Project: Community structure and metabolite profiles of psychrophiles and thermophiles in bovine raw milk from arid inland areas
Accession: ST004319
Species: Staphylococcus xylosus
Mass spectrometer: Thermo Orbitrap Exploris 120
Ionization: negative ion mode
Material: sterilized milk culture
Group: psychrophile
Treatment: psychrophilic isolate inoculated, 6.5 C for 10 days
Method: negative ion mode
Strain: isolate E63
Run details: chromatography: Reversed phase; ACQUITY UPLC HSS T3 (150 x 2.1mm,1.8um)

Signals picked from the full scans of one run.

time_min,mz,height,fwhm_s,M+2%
1.13,291.0153,1.3e4,2,-
1.13,158.0826,1.2e5,2,-
1.13,186.1139,1.0e5,2,-
1.13,195.0666,8.6e4,2,-
1.13,198.0047,8.3e4,2,-
1.13,235.0252,8.0e4,3,-
1.13,134.0475,7.2e4,2,-
1.13,243.0627,7.1e4,2,-
1.13,191.0354,7.0e4,2,-
1.13,145.0510,6.3e4,135,-
1.13,283.1557,6.1e4,2,-
1.13,130.0876,6.0e4,39,-
1.13,312.0956,4.3e4,2,-
1.13,417.1159,4.3e4,2,-
1.13,279.0396,3.9e4,2,-
1.13,176.0117,3.7e4,2,-
1.13,197.0094,3.7e4,2,-
1.13,201.1135,3.5e4,3,-
1.13,161.0247,2.7e4,2,-
1.13,225.1137,2.6e4,3,-
1.13,179.0352,2.6e4,3,-
1.13,227.0677,2.6e4,2,-
1.13,183.0302,2.6e4,3,-
1.13,209.0458,2.4e4,3,-
1.13,205.0145,2.4e4,2,-
1.13,130.9989,2.4e4,2,-
1.13,181.0508,2.3e4,2,-
1.13,201.0772,2.1e4,2,-
1.13,172.0984,2.0e4,3,-
1.13,131.0716,2.0e4,3,-
1.13,180.0668,1.9e4,2,-
1.13,199.0979,1.9e4,3,-
1.13,241.0126,1.9e4,2,-
1.13,269.1035,1.9e4,2,-
1.13,306.0585,1.9e4,2,-
1.13,273.0734,1.8e4,2,-
1.13,252.0631,1.8e4,2,-
1.13,251.0790,1.8e4,2,-
1.13,194.0463,1.8e4,2,-
1.13,125.0359,1.7e4,4,-
1.13,379.0887,1.6e4,2,-
1.13,159.0666,1.6e4,8,-
1.13,215.0930,1.6e4,3,-
1.13,282.0849,1.6e4,2,-
1.13,263.0447,1.5e4,2,-
1.13,152.0356,1.5e4,3,-
1.13,227.0929,1.4e4,3,-
1.13,219.0515,1.3e4,8,-
1.13,299.1142,1.3e4,3,-
1.13,184.0618,1.3e4,4,-
1.13,257.0785,1.3e4,3,-
1.13,197.0823,1.3e4,3,-
1.13,208.0618,1.3e4,3,-
1.14,281.1400,8.5e4,3,-
1.14,300.1823,5.2e4,3,-
1.14,218.1039,1.9e4,3,-
1.14,163.0404,1.7e4,3,-
1.14,400.1075,1.6e4,2,-
1.14,166.0513,1.6e4,4,-
1.14,279.0571,1.5e4,3,-
1.14,243.1244,1.5e4,2,-
1.14,182.0099,1.5e4,3,-
1.14,213.0773,1.4e4,2,-
1.14,415.1361,2.6e4,2,-
1.14,111.0091,1.3e4,24,-
1.15,182.0462,8.8e4,6,-
1.15,287.0891,6.2e4,3,-
1.15,241.0834,6.0e4,3,-
1.15,304.0791,1.6e4,2,-
1.15,206.0133,8.0e4,3,-
1.15,277.0603,4.1e4,3,-
1.15,173.0559,1.9e4,17,-
1.16,192.0669,1.4e4,4,-
1.17,214.9885,3.4e4,3,-
1.17,337.0161,2.6e4,19,-
1.17,424.9888,2.5e4,40,-
1.18,242.0076,2.0e4,3,-
1.18,353.0648,1.8e4,3,-
1.18,112.9859,1.7e5,5,-
1.18,199.0073,2.3e4,3,-
1.19,226.9664,2.9e4,38,-
1.19,117.9289,1.6e5,6,-
1.20,194.9154,4.0e4,14,-
1.20,173.9578,3.6e4,44,-
1.21,112.9859,1.6e5,13,-
1.21,269.0284,4.2e4,41,-
1.21,164.0720,1.5e4,10,-
1.22,300.0915,1.6e4,4,-
1.22,328.9045,1.4e4,10,-
1.23,351.8598,2.7e4,34,-
1.23,549.0903,1.3e4,9,-
1.24,215.1291,1.4e4,9,-
1.24,241.0723,1.4e4,7,-
1.24,117.9289,1.7e5,4,-
1.25,424.9121,1.4e4,17,-
1.26,114.9344,7.7e4,19,-
1.26,242.9440,3.9e4,44,-
1.27,147.0455,1.6e4,4,-
1.27,193.0510,3.8e4,4,-
1.28,194.8970,3.2e4,10,-
